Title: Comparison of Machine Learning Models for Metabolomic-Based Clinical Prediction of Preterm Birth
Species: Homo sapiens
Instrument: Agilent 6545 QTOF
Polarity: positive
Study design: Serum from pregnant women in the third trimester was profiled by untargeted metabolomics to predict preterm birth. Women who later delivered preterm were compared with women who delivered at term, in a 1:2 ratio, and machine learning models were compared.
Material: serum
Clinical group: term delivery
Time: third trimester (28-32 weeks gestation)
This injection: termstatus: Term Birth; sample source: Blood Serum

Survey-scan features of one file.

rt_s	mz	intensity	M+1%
244	155.106	8.7e2	-
244	213.073	8.2e2	-
244	616.368	3.9e3	-
244	519.315	1.2e3	-
245	308.688	1.6e3	-
245	100.075	1.3e3	-
245	293.185	1.3e3	-
245	165.048	1.2e3	-
245	336.666	9.4e2	-
245	169.084	8.6e2	-
245	185.078	2.3e3	-
245	211.057	1.8e3	-
245	327.661	9.7e2	-
246	170.164	2.2e3	-
246	753.448	2.1e3	40
246	128.107	1.5e3	-
246	414.198	1.5e3	24
246	115.039	6.7e2	-
246	209.078	5.1e3	10
246	617.371	1.1e3	29
246	197.114	1.1e3	-
246	275.079	6.9e2	-
246	309.189	6.9e2	-
247	441.245	4.2e3	-
247	211.143	1.5e3	-
247	442.243	9.9e2	-
247	138.054	8.8e2	-
247	160.036	6.8e2	-
247	289.124	2.6e3	12
247	659.362	8.5e2	45
247	237.073	7.4e2	-
247	632.363	1.6e3	37
247	316.685	1.3e3	-
247	335.658	1.2e3	46
247	224.092	6.9e2	-
248	255.083	1.5e3	-
248	472.241	1.4e3	25
248	398.203	1.2e3	-
248	264.124	1.3e3	-
248	202.083	3.3e3	13
248	126.090	7.9e2	-
249	251.124	2.6e3	13
249	203.139	2.6e3	-
249	95.049	7.5e2	-
249	371.226	6.8e2	-
249	186.068	2.9e3	11
249	261.128	8.4e2	-
249	141.091	2.3e3	-
249	201.110	1.2e3	-
249	254.138	7.1e2	-
250	322.211	8.8e2	-
250	221.128	2.5e3	-
250	263.138	7.4e2	-
250	202.596	1.8e3	-
250	850.499	7.6e2	44
251	265.119	4.8e3	14
251	257.099	1.5e3	-
251	305.146	1.4e3	27
251	189.050	1.1e3	-
251	253.154	1.3e3	-
251	152.036	9.0e2	-
251	231.062	7.2e2	-
251	372.497	6.7e2	76
251	160.133	4.2e3	10
251	263.051	2.1e3	-
251	213.073	1.9e3	-
251	155.012	6.8e2	-
252	105.033	5.0e3	8
252	539.269	4.4e3	59
252	333.150	3.7e3	15
252	202.047	1.8e3	-
252	195.063	1.3e3	-
252	224.029	9.4e2	-
252	742.398	9.2e2	-
252	149.023	7.2e2	-
252	180.066	3.2e3	-
252	812.458	2.9e3	-
252	114.128	1.6e3	-
252	681.391	7.6e2	-
252	291.167	2.6e3	-
252	197.115	1.8e3	-
252	509.272	1.8e3	-
253	345.177	1.7e3	19
253	498.275	1.1e3	-
253	392.200	8.8e2	-
253	364.222	2.8e3	-
253	778.445	1.9e3	-
253	207.099	1.5e3	-
253	227.149	1.2e3	-
253	350.206	6.9e2	-
253	407.187	3.1e3	19
253	671.379	1.9e3	-
253	193.143	1.3e3	-
253	429.245	7.1e2	-
254	269.135	3.5e3	-
254	235.093	2.0e3	18
254	222.148	1.3e3	-
254	314.149	9.8e2	-
254	497.272	3.9e3	-
254	287.144	1.6e3	19
